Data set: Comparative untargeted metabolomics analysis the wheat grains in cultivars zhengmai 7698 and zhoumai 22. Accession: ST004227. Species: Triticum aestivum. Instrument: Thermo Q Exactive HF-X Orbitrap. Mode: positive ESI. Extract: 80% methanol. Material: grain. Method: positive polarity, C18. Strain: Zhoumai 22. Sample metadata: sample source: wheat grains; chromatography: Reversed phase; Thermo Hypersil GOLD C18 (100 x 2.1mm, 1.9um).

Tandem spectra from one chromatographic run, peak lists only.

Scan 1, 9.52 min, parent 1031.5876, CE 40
	161.7946;13%
	300.9561;28%
	617.5894;14%
	963.5961;100%

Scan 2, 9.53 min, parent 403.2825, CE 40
	86.0969;5%
	90.9772;12%
	300.9615;7%
	321.2277;11%
	322.2294;4%
	371.2558;100%
	372.2592;9%

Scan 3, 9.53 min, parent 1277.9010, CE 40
	98.9846;4%
	104.1074;15%
	125.0000;21%
	184.0734;100%
	496.3398;18%
	782.5688;26%
	783.5732;3%
	1277.9023;8%

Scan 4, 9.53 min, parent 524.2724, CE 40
	60.0808;3%
	62.9817;7%
	86.0970;16%
	87.1002;5%
	124.9378;30%
	125.0001;13%
	142.9486;4%
	167.9799;36%
	184.0736;70%
	185.0771;28%
	185.9905;5%
	186.0781;19%
	215.8685;7%
	463.2197;100%
	524.2731;96%

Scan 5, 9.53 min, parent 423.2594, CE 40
	81.0706;4%
	85.0141;4%
	95.0861;4%
	103.0243;5%
	115.0242;5%
	131.0192;6%
	133.0346;43%
	143.0191;3%
	151.0452;6%
	161.0295;100%
	162.0313;4%
	179.0409;3%
	300.9498;7%
	303.2170;27%
	321.2275;83%
	322.2289;8%
	335.2443;9%
	339.2383;14%
	377.2532;19%
	423.2602;25%

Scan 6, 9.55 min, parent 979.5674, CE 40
	78.9559;1%
	98.9758;3%
	108.8447;3%
	112.9897;1%
	176.0156;2%
	293.0525;2%
	300.9400;4%
	300.9940;4%
	301.0528;2%
	319.1937;5%
	321.0491;2%
	337.2033;4%
	523.2590;2%
	699.3273;2%
	710.6111;2%
	717.3356;3%
	979.5732;100%

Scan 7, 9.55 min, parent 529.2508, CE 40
	104.1074;6%
	124.9377;14%
	142.9480;3%
	198.9744;100%
	216.9850;8%
	437.2038;9%
	529.2516;72%

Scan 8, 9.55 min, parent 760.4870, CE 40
	60.0815;3%
	86.0969;21%
	125.0000;17%
	184.0733;100%

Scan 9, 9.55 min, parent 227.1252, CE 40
	90.9770;100%
	158.9642;19%
	227.1246;9%

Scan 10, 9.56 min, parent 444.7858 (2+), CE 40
	73.0474;6%
	86.0970;15%
	90.9770;10%
	104.1074;23%
	112.9914;14%
	120.5192;7%
	125.0000;7%
	129.5244;28%
	131.0016;6%
	138.5296;10%
	148.5322;25%
	157.5375;41%
	164.5447;5%
	184.0735;32%
	216.8113;6%
	240.0988;8%
	267.6466;18%
	268.1497;5%
	276.6521;7%
	313.2054;12%
	319.1940;22%
	337.2050;13%
	359.0274;8%
	377.2663;47%
	393.2303;8%
	444.7854;100%
	478.3293;22%
	479.3345;6%

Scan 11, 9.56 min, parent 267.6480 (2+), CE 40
	56.9656;16%
	57.0707;21%
	69.0706;13%
	71.0862;10%
	83.0862;12%
	86.0970;17%
	95.0861;8%
	97.1016;8%
	104.1074;37%
	112.9913;28%
	120.5193;13%
	129.5245;71%
	131.0018;13%
	138.5297;31%
	148.5322;68%
	157.5376;100%
	164.5453;13%
	166.5429;9%
	180.9572;9%
	184.0736;49%
	210.9683;10%
	233.2264;10%
	240.1002;11%
	251.2376;10%
	258.6420;20%
	267.6471;90%
	276.6527;18%
	313.2052;15%

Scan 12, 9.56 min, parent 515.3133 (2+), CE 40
	86.0970;17%
	104.1073;100%
	105.1106;3%
	125.0002;4%
	136.9312;3%
	162.9469;6%
	180.9575;9%
	184.0736;7%
	198.9679;5%
	313.2740;3%
	478.3280;7%
	485.7770;8%
	486.2778;3%
	515.3140;63%
	926.5186;5%

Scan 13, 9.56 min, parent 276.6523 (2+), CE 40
	57.0706;8%
	58.2407;7%
	62.7173;7%
	62.7209;31%
	88.1843;7%
	93.0706;9%
	95.0861;10%
	104.1075;19%
	138.5310;7%
	149.5489;17%
	150.0501;12%
	150.5490;16%
	157.5377;10%
	184.0748;10%
	267.6479;21%
	300.9582;100%

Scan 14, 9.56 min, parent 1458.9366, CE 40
	104.1074;61%
	105.1109;4%
	146.9819;17%
	300.9370;3%
	300.9804;7%
	313.2731;11%
	314.2752;4%
	459.2478;36%
	460.2518;15%
	518.3220;100%
	519.3253;49%

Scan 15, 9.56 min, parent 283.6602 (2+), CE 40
	56.9655;8%
	57.0706;7%
	71.0861;4%
	86.0969;10%
	104.1073;21%
	112.9912;16%
	120.5193;9%
	124.9999;4%
	129.5244;35%
	131.0016;8%
	138.5296;14%
	148.5321;34%
	157.5374;46%
	158.0393;4%
	164.5453;8%
	169.0455;4%
	180.9573;6%
	184.0734;27%
	210.9681;5%
	240.0993;6%
	258.6418;9%
	267.6468;100%
	268.1486;25%
	276.6522;23%
	277.1540;6%
	283.6600;7%
	288.1601;5%
	313.2049;6%

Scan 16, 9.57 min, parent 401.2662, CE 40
	104.1070;1%
	123.0438;1%
	300.9522;2%
	401.2658;100%

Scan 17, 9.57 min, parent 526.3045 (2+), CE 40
	86.0970;11%
	104.1073;100%
	105.1107;3%
	162.9469;4%
	180.9576;7%
	198.9683;5%
	203.0082;13%
	262.0814;6%
	577.1621;4%
	845.4020;21%
	846.4062;6%
	948.4996;5%

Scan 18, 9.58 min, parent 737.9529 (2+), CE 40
	104.1074;66%
	109.1016;8%
	120.9664;100%
	125.0002;11%
	158.9968;7%
	164.0085;96%
	180.9584;6%
	184.0736;59%
	293.0558;7%
	300.9482;7%
	313.2749;6%
	319.1945;32%
	321.0516;5%
	337.2046;20%
	337.2750;7%
	426.2386;7%
	433.2335;9%
	437.2050;13%
	478.3308;5%
	496.3403;23%
	575.5049;15%
	597.4847;49%
	635.1466;8%
	695.4621;64%
	717.3342;13%
	737.9533;56%
	814.5233;15%
	979.5720;8%

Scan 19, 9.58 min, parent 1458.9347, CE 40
	104.1074;47%
	146.9818;12%
	313.2733;9%
	459.2480;33%
	518.3217;100%
	519.3244;5%

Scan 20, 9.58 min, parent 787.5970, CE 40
	60.0816;4%
	86.0970;24%
	87.1002;5%
	125.0000;20%
	184.0735;100%
	185.0771;25%
	186.0781;15%
	300.9501;3%
	787.6009;4%

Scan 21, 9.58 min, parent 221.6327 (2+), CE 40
	58.0659;72%
	67.0549;4%
	74.0605;4%
	81.0704;9%
	90.9771;100%
	95.0860;9%
	96.0812;7%
	109.1011;5%
	138.0914;10%
	148.0755;4%
	160.0756;4%
	162.1280;4%
	214.2794;17%
	214.3044;3%
	300.9800;4%

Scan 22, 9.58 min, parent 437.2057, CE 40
	104.1070;1%
	124.9376;7%
	180.9639;1%
	300.9728;1%
	307.1880;1%
	310.1244;1%
	437.2023;100%

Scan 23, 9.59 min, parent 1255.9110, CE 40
	98.9845;4%
	104.1073;25%
	124.9999;23%
	184.0734;100%
	459.2480;4%
	496.3386;16%
	518.3217;10%
	760.5865;22%
	1255.9084;11%

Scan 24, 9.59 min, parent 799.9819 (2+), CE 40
	124.9377;17%
	124.9997;12%
	135.5227;7%
	142.9488;8%
	146.9820;17%
	171.1347;7%
	184.0737;100%
	185.0759;9%
	243.0842;14%
	300.9424;20%
	300.9862;22%
	349.0540;8%
	422.1044;7%
	437.2054;8%
	459.2484;24%
	461.2042;15%
	477.1989;46%
	518.3242;34%
	519.2904;51%
	520.2990;9%
	521.3089;46%
	648.8945;8%
	710.2822;8%
	710.4011;9%
	741.4453;12%
	1212.0198;8%

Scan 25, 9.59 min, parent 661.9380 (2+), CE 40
	95.0865;13%
	104.1074;100%
	146.9821;58%
	153.1306;10%
	182.9914;12%
	184.0733;20%
	203.0090;29%
	262.0821;19%
	267.6552;10%
	272.4722;14%
	287.3445;10%
	300.9552;94%
	459.2469;38%
	502.3246;18%
	518.3209;66%
	519.3240;13%
	530.5667;13%
	576.5956;12%
	621.4836;16%
	710.7023;29%
	746.4727;16%
	804.5481;41%
	805.5572;30%
	806.5673;14%
	1304.5646;13%

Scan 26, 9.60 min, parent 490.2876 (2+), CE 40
	69.0706;4%
	73.0291;4%
	81.0705;8%
	83.0861;3%
	85.0290;7%
	91.0395;5%
	95.0860;5%
	97.0290;7%
	98.9757;9%
	109.1016;3%
	110.9757;6%
	127.0390;3%
	128.9859;3%
	143.0018;3%
	147.0311;3%
	158.9967;7%
	170.9966;8%
	214.9938;5%
	219.0176;3%
	219.0521;4%
	319.1945;44%
	320.1980;6%
	337.2051;28%
	337.2732;5%
	338.2096;4%
	350.1668;66%
	350.6687;18%
	490.2866;100%

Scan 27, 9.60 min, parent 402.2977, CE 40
	56.9657;1%
	57.0706;1%
	86.0969;1%
	104.1072;2%
	140.0686;1%
	184.0740;1%
	240.1599;2%
	242.0656;1%
	275.2369;23%
	275.2715;1%
	275.7380;3%
	284.2413;3%
	291.2511;2%
	300.9451;2%
	300.9881;1%
	312.2213;1%
	321.2292;1%
	371.2554;13%
	387.2859;5%
	402.3015;100%

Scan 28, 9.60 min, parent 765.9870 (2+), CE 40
	109.1013;7%
	124.9998;6%
	137.1321;4%
	146.9817;89%
	184.0738;15%
	300.9435;14%
	300.9864;11%
	313.2752;8%
	459.2471;21%
	518.3217;53%
	519.3261;9%
	561.4868;11%
	583.4718;40%
	707.3224;5%
	707.4614;100%
	710.3000;8%
	1013.6544;6%

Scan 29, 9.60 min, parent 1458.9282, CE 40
	104.1074;52%
	146.9818;14%
	313.2737;9%
	459.2482;34%
	518.3218;100%
	519.3254;5%

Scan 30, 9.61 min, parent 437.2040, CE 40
	104.1071;1%
	124.9377;8%
	180.9641;1%
	214.2508;1%
	300.9588;1%
	310.1263;1%
	313.2051;1%
	437.2027;100%
